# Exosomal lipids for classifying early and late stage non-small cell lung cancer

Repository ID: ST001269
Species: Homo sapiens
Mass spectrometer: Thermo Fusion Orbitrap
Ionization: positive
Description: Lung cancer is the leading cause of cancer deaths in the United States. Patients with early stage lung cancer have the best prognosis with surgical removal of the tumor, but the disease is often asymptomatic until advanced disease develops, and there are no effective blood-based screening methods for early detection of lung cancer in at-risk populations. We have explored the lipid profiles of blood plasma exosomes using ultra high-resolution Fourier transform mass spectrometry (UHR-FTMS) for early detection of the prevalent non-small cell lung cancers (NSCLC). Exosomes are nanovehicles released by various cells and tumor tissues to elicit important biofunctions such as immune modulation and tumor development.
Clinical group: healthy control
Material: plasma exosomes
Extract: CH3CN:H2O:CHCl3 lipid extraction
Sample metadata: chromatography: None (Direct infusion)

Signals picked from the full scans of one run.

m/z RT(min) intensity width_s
311.929 3.27 6.4e4 43
505.863 3.27 6.4e4 27
280.263 3.27 6.3e4 86
278.211 3.27 6.0e4 75
411.223 3.27 5.8e4 59
546.700 3.27 5.6e4 38
669.441 3.27 5.4e4 124
664.603 3.27 5.2e4 59
242.925 3.27 5.1e4 108
217.105 3.27 5.1e4 32
605.357 3.27 4.9e4 43
323.170 3.27 4.9e4 54
583.879 3.36 2.2e5 54
515.891 3.36 2.1e5 60
447.904 3.36 2.1e5 60
719.854 3.36 1.1e5 59
641.838 3.36 1.0e5 49
216.923 3.36 9.7e4 38
379.916 3.36 9.2e4 38
406.326 3.36 8.5e4 54
573.850 3.36 8.4e4 27
787.841 3.36 7.4e4 113
352.898 3.36 6.3e4 194
532.882 3.36 6.2e4 22
709.825 3.36 5.8e4 49
368.352 3.36 4.7e4 27
348.266 3.36 4.2e4 48
434.357 3.36 4.1e4 38
651.866 3.45 1.8e5 54
342.212 3.45 6.2e4 118
605.736 3.45 4.6e4 38
756.554 3.45 4.3e4 44
626.844 3.45 3.8e4 49
414.321 3.45 3.7e4 22
513.342 3.45 3.5e4 27
408.279 3.45 3.4e4 27
204.084 3.45 3.4e4 49
692.480 3.45 3.4e4 32
502.586 3.45 3.2e4 38
460.254 3.45 3.1e4 38
344.228 3.54 1.5e6 92
548.504 3.54 1.2e6 108
283.175 3.54 4.2e5 70
428.249 3.54 1.8e5 86
569.433 3.54 1.6e5 86
432.360 3.54 1.5e5 59
590.392 3.54 7.3e4 167
282.191 3.54 6.2e4 172
390.313 3.54 6.1e4 59
340.197 3.54 5.8e4 75
352.160 3.54 5.7e4 75
352.321 3.54 5.4e4 102
900.802 3.54 5.2e4 102
294.240 3.54 4.9e4 334
485.290 3.54 4.5e4 92
898.786 3.54 4.0e4 200
557.368 3.54 3.9e4 54
337.329 3.54 3.9e4 75
811.561 3.54 3.6e4 33
300.202 3.63 1.6e6 43
786.601 3.63 5.9e5 44
404.329 3.63 3.0e5 59
764.574 3.63 2.9e5 81
553.459 3.63 1.3e5 108
454.342 3.63 9.5e4 54
473.279 3.63 5.4e4 32
678.444 3.63 4.9e4 124
561.331 3.63 4.9e4 280
611.501 3.63 4.4e4 81
801.553 3.63 4.4e4 32
731.741 3.63 4.4e4 151
854.584 3.63 4.2e4 205
902.817 3.63 4.2e4 86
207.138 3.63 3.8e4 38
319.300 3.63 3.3e4 27
275.162 3.63 2.8e4 38
239.149 3.72 9.1e5 81
257.179 3.72 6.2e4 70
620.412 3.72 5.6e4 32
310.238 3.72 4.6e4 92
280.162 3.72 4.4e4 27
444.405 3.72 3.8e4 54
768.590 3.72 3.7e4 114
343.295 3.72 3.7e4 38
535.606 3.81 3.5e4 65
300.202 3.98 1.6e6 16
195.123 3.98 6.3e5 81
256.175 3.98 6.2e5 86
236.177 3.98 2.6e5 97
411.431 3.98 9.4e4 75
312.181 3.98 9.3e4 70
329.207 3.98 7.2e4 81
238.144 3.98 6.8e4 194
188.128 3.98 6.2e4 145
360.238 3.98 5.8e4 232
604.566 3.98 5.6e4 70
299.314 3.98 5.6e4 420
212.149 3.98 5.3e4 43
448.350 3.98 5.3e4 194
271.319 3.98 5.2e4 86
469.329 3.98 5.1e4 97
237.116 3.98 5.0e4 226
582.465 3.98 5.0e4 178
314.342 3.98 5.0e4 59
433.331 3.98 5.0e4 205
369.384 3.98 4.9e4 81
410.472 3.98 4.8e4 54
503.410 3.98 4.6e4 167
441.413 3.98 4.6e4 75
538.431 3.98 4.4e4 59
580.494 3.98 4.4e4 183
446.123 3.98 4.3e4 81
222.161 3.98 4.3e4 75
688.603 3.98 4.1e4 135
502.337 3.98 4.0e4 60
214.180 3.98 4.0e4 38
251.164 3.98 3.9e4 75
312.290 3.98 3.8e4 70
237.185 3.98 3.7e4 27
217.106 3.98 3.7e4 43
223.169 3.98 3.5e4 27
288.290 4.07 2.4e6 162
271.282 4.07 2.3e5 108
784.585 4.07 2.1e5 124
750.559 4.07 1.7e5 86
765.578 4.07 1.7e5 86
792.606 4.07 1.3e5 81
264.208 4.07 1.1e5 92
554.463 4.07 5.8e4 102
524.599 4.07 5.2e4 32
524.348 4.07 5.2e4 102
1057.916 4.07 5.1e4 92
674.593 4.07 4.4e4 291
490.870 4.07 4.4e4 183
787.669 4.07 4.2e4 108
695.499 4.07 3.9e4 81
759.588 4.07 3.6e4 48
831.805 4.07 3.4e4 70
310.201 4.07 3.4e4 70
722.681 4.16 4.0e4 129
173.449 4.25 1.5e5 93
546.365 4.25 5.3e4 81
557.619 4.25 4.8e4 167
594.492 4.25 4.2e4 54
513.342 4.25 4.0e4 43
432.238 4.25 3.6e4 48
202.078 4.34 3.0e6 135
649.428 4.43 7.3e4 103
664.103 4.43 5.9e4 205
551.444 4.43 5.6e4 366
670.641 4.43 4.2e4 108
605.736 4.43 3.8e4 32
468.441 4.43 3.7e4 43
756.554 4.43 3.7e4 43
243.942 4.52 3.6e4 43
835.757 4.52 3.0e4 75
367.196 4.61 4.1e4 65
678.779 4.70 5.1e4 102
420.319 4.70 3.6e4 38
744.852 4.79 4.2e4 162
363.930 4.79 3.9e4 65
268.191 4.79 3.7e4 65
258.170 4.79 3.3e4 27
446.888 4.79 3.3e4 59
531.690 4.79 3.3e4 65
626.844 4.88 4.7e4 65
388.942 4.88 4.5e4 43
278.211 4.88 4.2e4 54
514.875 4.88 3.7e4 70
474.940 4.97 7.1e4 285
703.867 4.97 7.1e4 307
533.205 4.97 5.4e4 312
524.599 4.97 4.8e4 38
610.915 4.97 4.7e4 285
232.908 4.97 4.4e4 32
404.915 4.97 4.0e4 102
227.955 4.97 3.6e4 81
804.551 4.97 3.4e4 43
422.882 4.97 3.2e4 48
558.857 5.06 6.5e4 312
660.892 5.06 6.0e4 280
163.112 5.06 5.7e4 172
696.847 5.06 5.2e4 172
288.922 5.06 4.4e4 108
828.810 5.06 4.4e4 75
694.832 5.06 3.3e4 65
280.263 5.24 4.6e4 54
781.555 5.24 4.6e4 135
794.606 5.24 4.4e4 113
310.201 5.24 3.6e4 70
217.107 5.24 3.3e4 43
546.612 5.33 4.3e4 113
284.258 5.33 3.9e4 113
356.372 5.33 3.4e4 43
693.454 5.51 4.4e4 124
513.593 5.51 4.3e4 145
528.393 5.51 3.6e4 65
605.357 5.60 4.2e4 129
606.370 5.60 3.9e4 54
214.180 5.60 2.8e4 43
682.640 5.69 5.1e4 173
540.330 5.78 5.4e4 81
620.412 5.78 4.1e4 43
736.433 5.78 3.8e4 38
193.159 5.78 3.6e4 48
414.321 5.78 3.5e4 113
227.955 5.78 3.2e4 48
301.329 5.78 3.1e4 32
784.585 5.87 2.1e5 70
565.451 5.87 4.8e4 38
369.384 5.87 4.1e4 129
766.578 5.87 4.0e4 65
611.501 5.87 3.8e4 145
540.535 5.87 3.5e4 54
759.588 5.87 3.3e4 54
313.201 5.87 3.1e4 65
1213.361 5.96 5.4e4 59
696.438 5.96 3.9e4 54
787.669 5.96 3.5e4 38
524.599 6.05 4.3e4 43
594.492 6.05 4.2e4 124
496.304 6.05 4.0e4 140
592.494 6.14 3.2e4 48
386.326 6.14 2.7e4 32
831.805 6.23 4.2e4 43
204.084 6.23 3.5e4 48
900.801 6.32 5.7e4 75
377.301 6.32 4.7e4 48
607.549 6.32 4.5e4 205
610.489 6.32 4.3e4 75
274.274 6.32 4.0e4 59
1057.916 6.32 3.3e4 27
845.111 6.32 3.0e4 38
465.143 6.50 4.3e4 75
628.859 6.59 7.3e4 361
805.155 6.59 6.7e4 237
505.174 6.59 6.5e4 382
776.807 6.59 6.0e4 172
460.924 6.59 5.3e4 113
363.930 6.59 4.2e4 59
678.444 6.77 4.0e4 65
1000.788 6.77 3.4e4 43
531.690 6.77 3.2e4 32
1213.637 6.86 8.4e4 54
1213.624 6.86 7.9e4 48
513.593 6.86 6.1e4 81
663.769 6.86 5.8e4 307
494.405 6.86 4.7e4 129
670.510 6.86 4.5e4 92
448.350 6.86 4.3e4 32
740.552 6.86 4.3e4 135
540.330 6.86 4.1e4 43
312.290 6.86 3.9e4 102
692.480 6.86 3.9e4 38
584.357 6.86 3.8e4 48
503.410 6.86 3.8e4 48
906.710 6.86 3.5e4 22
784.585 6.95 1.9e5 70
750.559 6.95 1.8e5 54
765.578 6.95 1.7e5 54
546.365 6.95 5.1e4 108
609.477 6.95 4.6e4 38
664.603 6.95 3.8e4 156
756.554 6.95 3.7e4 54
565.451 6.95 3.7e4 38
540.535 6.95 3.6e4 38
1213.535 7.04 5.2e4 27
678.779 7.04 3.9e4 48
217.107 7.04 3.9e4 48
831.805 7.04 3.8e4 27
609.389 7.04 3.6e4 32
242.211 7.04 3.1e4 38
468.441 7.04 3.1e4 32
1213.601 7.13 6.3e4 27
297.170 7.13 5.1e4 102
255.123 7.13 4.3e4 118
873.774 7.13 4.2e4 135
310.238 7.13 4.1e4 140
771.854 7.13 3.9e4 43
281.211 7.13 3.8e4 75
566.463 7.13 3.4e4 75
542.927 7.22 5.2e4 280
695.499 7.22 5.0e4 108
793.609 7.22 4.8e4 38
513.342 7.22 4.6e4 135
485.290 7.22 4.1e4 75
854.584 7.22 3.6e4 32
649.428 7.31 5.9e4 156
1213.468 7.31 4.1e4 43
257.138 7.31 3.8e4 59
678.902 7.31 3.4e4 32
327.217 7.31 3.3e4 38
283.263 7.31 3.2e4 38
300.895 7.40 7.8e4 151
232.908 7.40 5.6e4 59
605.736 7.40 3.9e4 65
460.924 7.49 5.9e4 70
270.978 7.49 5.5e4 318
388.942 7.49 5.4e4 172
664.887 7.49 4.1e4 118
694.832 7.49 3.9e4 43
256.962 7.49 3.8e4 22
697.849 7.58 4.9e4 38
844.795 7.67 3.1e4 27
492.884 7.75 1.1e5 86
288.922 7.75 7.2e4 59
804.845 7.75 5.2e4 205
465.143 7.75 3.9e4 38
356.372 7.75 3.4e4 27
446.123 7.84 4.7e4 188
664.603 7.84 3.9e4 38
528.912 7.93 6.8e4 140
974.813 7.93 6.6e4 226
404.915 7.93 4.0e4 108
336.927 7.93 4.0e4 59
422.882 7.93 3.9e4 32
389.127 7.93 3.8e4 38
568.893 7.93 3.7e4 48
204.084 7.93 3.7e4 54
524.599 8.11 5.9e4 75
557.619 8.20 7.4e4 38
607.549 8.20 5.0e4 86
766.576 8.20 4.7e4 59
794.606 8.20 4.5e4 70
282.191 8.20 4.0e4 38
300.202 8.29 4.7e5 59
496.304 8.29 6.2e4 70
328.248 8.29 5.4e4 54
609.389 8.29 5.1e4 43
353.266 8.29 4.7e4 81
561.331 8.29 4.5e4 86
696.847 8.29 4.5e4 102
325.201 8.29 4.1e4 65
320.207 8.29 3.6e4 32
1213.767 8.38 6.4e4 32
744.852 8.38 5.6e4 92
540.330 8.38 5.2e4 97
413.266 8.38 4.2e4 113
835.757 8.38 4.1e4 145
345.231 8.47 1.0e5 32
259.190 8.47 5.9e4 393
812.616 8.47 5.8e4 156
848.770 8.47 5.6e4 81
502.335 8.47 5.6e4 32
546.612 8.47 5.3e4 54
352.160 8.47 5.2e4 302
605.357 8.47 5.1e4 65
688.603 8.47 4.9e4 156
352.321 8.47 4.8e4 118
494.405 8.47 4.5e4 129
546.700 8.47 4.5e4 102
831.805 8.47 4.3e4 32
289.177 8.47 3.9e4 65
682.640 8.56 4.7e4 210
299.306 8.56 4.5e4 194
784.585 8.65 2.3e5 145
877.805 8.65 5.5e4 355
653.503 8.65 4.5e4 135
1000.788 8.65 4.5e4 140
635.087 8.65 4.5e4 59
441.413 8.65 3.9e4 54
474.940 8.83 4.2e4 32
485.290 8.92 4.3e4 118
664.103 9.01 6.2e4 113
756.554 9.01 4.6e4 86
309.206 9.01 4.4e4 54
317.209 9.01 3.9e4 43
565.450 9.10 5.0e4 92
521.424 9.10 4.0e4 27
900.802 9.19 5.7e4 151
173.449 9.28 1.3e5 32
291.136 9.28 4.6e4 86
271.263 9.28 4.0e4 27
290.296 9.28 3.9e4 86
794.606 9.28 3.7e4 38
647.574 9.37 4.0e4 388
427.378 9.46 4.7e4 43
568.625 9.55 5.7e4 75
693.120 9.55 5.7e4 32
348.238 9.55 4.2e4 65
420.319 9.55 4.2e4 48
346.222 9.55 3.6e4 38
242.211 9.64 3.8e4 48
300.202 9.73 4.6e5 75
210.121 9.73 5.4e4 81
558.857 9.73 3.5e4 43
512.504 9.82 6.2e4 118
216.923 9.91 5.7e4 65
542.927 10.18 4.9e4 86
